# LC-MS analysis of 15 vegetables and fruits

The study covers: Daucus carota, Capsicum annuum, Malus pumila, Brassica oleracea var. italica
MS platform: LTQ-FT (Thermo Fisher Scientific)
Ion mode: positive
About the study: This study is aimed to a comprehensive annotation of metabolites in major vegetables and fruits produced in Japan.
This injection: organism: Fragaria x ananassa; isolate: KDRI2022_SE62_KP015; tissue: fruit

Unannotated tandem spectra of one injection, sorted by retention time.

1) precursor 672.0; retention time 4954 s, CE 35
ms2 = [(653.3, 999), (654.1, 425), (648.6, 257), (655.4, 204), (645.0, 197), (609.7, 191), (614.3, 179), (391.4, 176), (513.5, 171), (625.3, 154), (571.3, 137), (547.7, 135), (567.6, 127), (415.3, 113)]

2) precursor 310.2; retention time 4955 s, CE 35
ms2 = [(254.1, 999), (253.5, 52)]

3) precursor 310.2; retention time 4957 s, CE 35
ms2 = [(254.2, 999), (253.2, 32), (136.9, 12), (110.9, 11)]

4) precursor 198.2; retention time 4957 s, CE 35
ms2 = [(96.9, 999), (82.9, 980), (107.0, 703), (95.0, 617), (68.8, 591), (80.9, 478), (121.0, 476), (99.9, 456), (92.9, 453), (111.0, 403), (114.0, 375), (180.1, 351), (128.1, 293), (66.9, 245)]

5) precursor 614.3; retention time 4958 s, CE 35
ms2 = [(596.0, 999), (572.3, 997), (573.4, 699), (569.2, 680), (426.6, 520), (465.5, 473), (554.4, 373), (565.3, 349), (557.6, 337), (578.8, 328), (582.9, 292), (271.0, 290), (519.8, 281), (525.0, 257)]

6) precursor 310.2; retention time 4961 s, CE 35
ms2 = [(254.1, 999)]

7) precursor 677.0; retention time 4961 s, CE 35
ms2 = [(659.3, 999), (614.5, 904), (658.4, 874), (677.2, 783), (633.5, 654), (513.6, 641), (269.0, 528), (528.7, 503), (475.2, 498), (587.1, 492), (571.4, 442), (619.6, 400), (295.2, 394), (603.0, 385)]

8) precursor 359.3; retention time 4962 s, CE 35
ms2 = [(341.2, 999), (251.2, 149), (265.3, 75), (315.3, 62), (132.9, 50), (310.6, 44), (323.3, 41), (121.1, 30), (285.1, 29), (296.9, 28), (232.9, 27), (150.9, 25), (191.1, 24), (271.1, 24)]

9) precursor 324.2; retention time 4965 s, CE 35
ms2 = [(268.1, 999), (212.1, 32), (306.2, 16)]

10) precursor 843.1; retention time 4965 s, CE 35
ms2 = [(476.9, 999), (824.5, 949), (624.2, 598), (579.3, 542), (358.6, 463), (553.6, 440), (333.1, 434), (825.3, 400), (617.1, 357), (807.0, 348), (743.8, 343), (490.1, 319), (671.4, 316), (615.4, 287)]

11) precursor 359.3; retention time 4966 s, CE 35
ms2 = [(341.3, 999), (251.3, 276), (340.7, 205), (265.3, 71), (323.5, 58), (247.4, 39), (317.8, 36), (271.1, 36), (285.1, 31), (315.4, 28), (187.2, 27), (121.1, 27), (331.3, 24), (329.5, 23)]

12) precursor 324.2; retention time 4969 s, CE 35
ms2 = [(268.2, 999), (212.1, 26), (306.3, 14)]

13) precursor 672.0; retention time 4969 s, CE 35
ms2 = [(653.4, 999), (643.7, 586), (654.2, 457), (555.4, 444), (599.0, 399), (225.0, 383), (655.3, 345), (590.5, 326), (214.8, 323), (267.5, 314), (311.1, 306), (573.5, 289), (350.3, 273), (636.8, 265)]

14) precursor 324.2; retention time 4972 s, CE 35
ms2 = [(268.1, 999), (212.1, 25), (306.2, 15)]

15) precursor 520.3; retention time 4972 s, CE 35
ms2 = [(502.4, 999), (184.0, 667), (272.1, 79), (271.1, 55), (503.2, 36), (432.0, 17), (240.3, 13), (390.4, 12), (461.5, 11), (377.2, 10), (476.3, 10)]

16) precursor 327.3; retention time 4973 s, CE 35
ms2 = [(310.2, 999), (282.3, 73), (311.1, 67), (250.2, 60), (129.0, 37), (228.2, 36), (143.0, 31), (292.2, 31), (300.3, 30), (214.1, 26), (110.9, 24), (154.9, 24), (249.4, 22), (213.1, 21)]

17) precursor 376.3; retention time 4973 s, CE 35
ms2 = [(341.2, 999), (359.2, 765), (358.4, 360), (367.0, 280), (270.6, 177), (357.5, 156), (329.6, 135), (355.5, 134), (257.7, 130), (345.1, 126), (327.2, 126), (267.3, 122), (333.6, 119), (141.0, 114)]

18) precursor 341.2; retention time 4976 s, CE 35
ms2 = [(325.2, 999), (307.3, 57), (247.1, 24), (249.2, 11), (130.9, 11), (301.2, 10)]

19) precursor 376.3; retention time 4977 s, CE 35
ms2 = [(341.1, 999), (358.2, 623), (359.1, 515), (327.1, 385), (288.3, 303), (367.4, 204), (319.2, 203), (346.1, 168), (339.9, 158), (302.1, 112), (160.1, 109), (316.4, 108), (259.1, 107), (237.2, 105)]

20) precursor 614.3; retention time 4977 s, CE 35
ms2 = [(596.3, 999), (555.0, 930), (597.1, 693), (572.4, 644), (579.3, 398), (573.3, 367), (567.9, 366), (481.7, 267), (248.5, 256), (369.2, 244), (458.5, 227), (370.1, 216), (421.3, 191), (540.6, 191)]

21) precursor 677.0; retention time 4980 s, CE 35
ms2 = [(589.1, 999), (641.4, 939), (519.1, 822), (631.4, 796), (603.3, 666), (658.2, 627), (505.5, 621), (600.2, 570), (349.4, 554), (329.5, 538), (638.3, 511), (521.3, 508), (447.4, 491), (347.3, 459)]

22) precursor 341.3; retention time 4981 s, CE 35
ms2 = [(325.2, 999), (307.2, 64), (247.2, 20), (123.0, 14), (255.0, 12), (185.0, 10)]

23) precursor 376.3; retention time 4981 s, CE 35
ms2 = [(341.2, 999), (358.3, 912), (359.0, 739), (279.9, 596), (332.3, 226), (335.0, 223), (327.2, 197), (318.9, 163), (316.1, 118), (348.5, 113), (169.1, 109), (345.1, 106), (330.4, 105), (313.0, 95)]

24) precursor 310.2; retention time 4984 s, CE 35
ms2 = [(254.1, 999)]

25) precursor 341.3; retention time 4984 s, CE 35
ms2 = [(325.2, 999), (307.2, 86), (301.3, 23), (247.2, 15), (109.0, 13), (169.2, 12), (123.0, 12), (199.2, 11), (175.1, 11), (249.2, 10)]

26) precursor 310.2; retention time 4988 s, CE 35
ms2 = [(254.1, 999), (137.0, 11)]

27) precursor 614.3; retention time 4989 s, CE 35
ms2 = [(568.3, 999), (572.3, 859), (368.9, 811), (390.9, 781), (586.2, 758), (595.5, 752), (555.2, 685), (597.4, 586), (596.3, 565), (578.4, 447), (552.2, 370), (407.7, 335), (439.3, 305), (387.2, 298)]

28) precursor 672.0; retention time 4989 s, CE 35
ms2 = [(654.3, 999), (576.1, 798), (539.5, 625), (653.4, 606), (438.8, 528), (567.6, 482), (479.7, 479), (649.1, 471), (369.1, 451), (625.6, 442), (265.2, 438), (662.9, 415), (527.2, 370), (619.2, 335)]

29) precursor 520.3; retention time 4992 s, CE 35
ms2 = [(503.4, 999), (504.4, 916), (184.0, 411), (185.0, 217), (186.0, 73)]

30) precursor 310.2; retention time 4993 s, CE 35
ms2 = [(254.1, 999), (253.2, 31), (292.1, 20), (137.0, 13), (255.2, 11)]

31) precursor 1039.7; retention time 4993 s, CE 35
ms2 = [(520.4, 999), (502.3, 319), (623.3, 111), (534.5, 86), (443.4, 21), (795.3, 21), (503.0, 18), (1007.6, 15), (867.7, 12), (707.4, 12), (826.4, 11)]

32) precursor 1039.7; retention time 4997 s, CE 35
ms2 = [(520.4, 999), (502.4, 374), (534.4, 72), (623.3, 57), (980.4, 13)]

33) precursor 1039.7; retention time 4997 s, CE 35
ms2 = [(520.3, 999), (521.4, 317), (502.4, 283), (503.5, 103), (534.4, 92), (623.3, 89), (624.2, 34), (980.6, 27), (535.5, 22), (443.7, 17), (933.5, 12), (981.7, 11)]

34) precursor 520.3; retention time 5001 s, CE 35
ms2 = [(502.4, 999), (184.0, 337)]

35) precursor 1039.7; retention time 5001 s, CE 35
ms2 = [(520.4, 999), (502.5, 333), (534.4, 77), (623.4, 75), (980.6, 27), (622.7, 15), (1021.3, 11)]

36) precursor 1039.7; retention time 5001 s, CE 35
ms2 = [(520.4, 999), (502.3, 344), (521.5, 283), (503.4, 118), (623.3, 89), (534.5, 47), (624.4, 33), (535.5, 24), (980.7, 20)]

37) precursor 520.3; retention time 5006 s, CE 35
ms2 = [(502.4, 999), (184.1, 311)]

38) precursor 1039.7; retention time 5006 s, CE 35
ms2 = [(520.4, 999), (502.4, 316), (521.4, 255), (503.5, 111), (623.3, 101), (534.4, 59), (980.7, 24), (624.4, 22), (535.4, 22), (981.6, 11)]

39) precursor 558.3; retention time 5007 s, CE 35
ms2 = [(499.2, 999), (540.1, 85), (284.3, 74), (395.3, 53), (426.8, 42), (351.1, 40), (344.5, 39), (451.8, 37), (461.2, 35), (540.9, 32), (471.8, 32), (484.5, 29), (258.6, 26), (542.7, 26)]

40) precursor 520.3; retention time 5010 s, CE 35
ms2 = [(502.5, 999), (184.0, 325)]

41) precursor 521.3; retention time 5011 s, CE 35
ms2 = [(503.5, 999), (184.0, 383), (502.6, 378), (185.0, 51), (258.2, 11)]

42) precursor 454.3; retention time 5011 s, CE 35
ms2 = [(436.2, 999), (313.4, 644), (408.4, 90), (312.8, 57), (380.4, 46), (212.2, 46), (444.9, 34), (372.2, 26), (392.6, 24), (319.4, 23), (200.9, 22), (184.2, 21), (217.0, 21), (185.1, 20)]

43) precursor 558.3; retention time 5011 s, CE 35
ms2 = [(499.3, 999), (284.3, 115), (540.3, 100), (506.7, 88), (539.2, 61), (548.2, 56), (300.5, 54), (526.5, 44), (323.2, 43), (326.4, 41), (283.3, 39), (484.4, 39), (279.7, 38), (516.5, 35)]

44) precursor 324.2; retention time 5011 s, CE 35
ms2 = [(268.1, 999), (212.1, 29), (306.2, 15)]

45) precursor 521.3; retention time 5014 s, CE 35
ms2 = [(503.4, 999), (502.4, 761), (184.0, 568), (185.0, 81)]

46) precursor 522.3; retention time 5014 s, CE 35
ms2 = [(504.4, 999), (503.6, 300), (184.0, 253), (185.0, 125), (186.0, 62), (502.5, 37)]

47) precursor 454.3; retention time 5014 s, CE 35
ms2 = [(436.1, 999), (313.3, 862), (408.3, 86), (393.7, 38), (369.2, 32), (280.7, 26), (444.7, 23), (281.9, 22), (436.9, 20), (185.2, 19), (426.6, 19), (407.3, 17), (197.5, 17), (324.4, 16)]

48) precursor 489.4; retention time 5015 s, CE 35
ms2 = [(344.7, 999), (401.2, 680), (457.4, 523), (470.9, 450), (480.8, 419), (357.2, 408), (489.1, 385), (417.3, 374), (443.5, 373), (223.1, 365), (359.2, 355), (415.1, 351), (471.7, 337), (445.1, 325)]

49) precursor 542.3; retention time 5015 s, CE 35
ms2 = [(483.4, 999), (524.4, 62), (525.2, 39), (443.7, 24), (493.1, 21), (523.4, 20), (507.1, 19), (477.0, 17), (262.1, 16), (520.9, 15), (333.6, 13), (468.1, 12), (473.3, 11), (533.1, 11)]

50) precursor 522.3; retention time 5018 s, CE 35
ms2 = [(504.5, 999), (184.0, 218), (503.6, 191), (185.0, 112), (186.1, 70), (502.6, 52)]

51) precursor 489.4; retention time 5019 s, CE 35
ms2 = [(415.3, 999), (471.3, 894), (341.2, 625), (281.2, 311), (351.3, 291), (425.5, 286), (336.3, 285), (455.5, 278), (399.0, 257), (369.2, 253), (433.2, 238), (475.1, 228), (383.3, 220), (305.4, 208)]

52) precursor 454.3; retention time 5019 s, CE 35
ms2 = [(437.3, 999), (314.3, 957), (436.6, 113), (313.3, 104), (394.3, 48), (381.3, 44), (267.4, 35), (409.3, 32), (283.2, 26), (319.4, 26), (323.4, 26), (188.1, 24), (395.3, 23), (207.1, 22)]

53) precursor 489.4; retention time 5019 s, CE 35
ms2 = [(472.5, 999), (473.5, 261), (442.1, 154), (466.7, 152), (335.1, 139), (431.9, 104), (378.3, 84), (430.1, 81), (314.0, 79), (235.1, 78), (251.4, 74), (458.4, 69), (205.0, 68), (456.3, 63)]

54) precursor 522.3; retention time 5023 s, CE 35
ms2 = [(504.4, 999), (184.0, 220), (503.5, 194), (185.0, 81), (502.5, 47), (186.1, 34), (259.2, 13)]

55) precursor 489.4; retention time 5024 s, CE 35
ms2 = [(472.3, 999), (446.5, 286), (473.0, 283), (466.8, 266), (397.1, 253), (236.2, 177), (272.0, 148), (223.4, 131), (356.0, 116), (415.0, 113), (359.0, 111), (441.1, 110), (461.5, 109), (423.3, 102)]

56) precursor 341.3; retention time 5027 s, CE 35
ms2 = [(325.2, 999), (307.3, 71), (247.3, 28), (123.0, 21), (109.0, 15), (163.0, 15), (297.2, 13), (135.0, 11), (137.0, 11), (323.3, 11), (333.8, 10), (110.9, 10)]

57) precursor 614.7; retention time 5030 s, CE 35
ms2 = [(596.4, 999), (572.4, 908), (578.3, 832), (597.2, 701), (569.2, 651), (509.4, 450), (516.5, 387), (394.9, 380), (561.3, 341), (556.2, 325), (540.6, 325), (393.3, 275), (541.3, 274), (353.0, 274)]

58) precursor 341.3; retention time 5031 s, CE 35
ms2 = [(325.2, 999), (307.3, 72), (247.1, 28), (301.2, 26), (123.0, 17), (211.2, 13), (249.1, 13), (272.9, 12), (109.0, 12), (163.0, 11), (144.9, 11)]

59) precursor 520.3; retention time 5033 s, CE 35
ms2 = [(502.4, 999), (184.0, 325)]

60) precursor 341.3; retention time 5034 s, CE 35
ms2 = [(325.2, 999), (307.3, 84), (247.2, 22), (151.0, 16), (301.0, 16), (108.9, 12), (165.2, 11), (137.1, 11), (199.2, 10)]
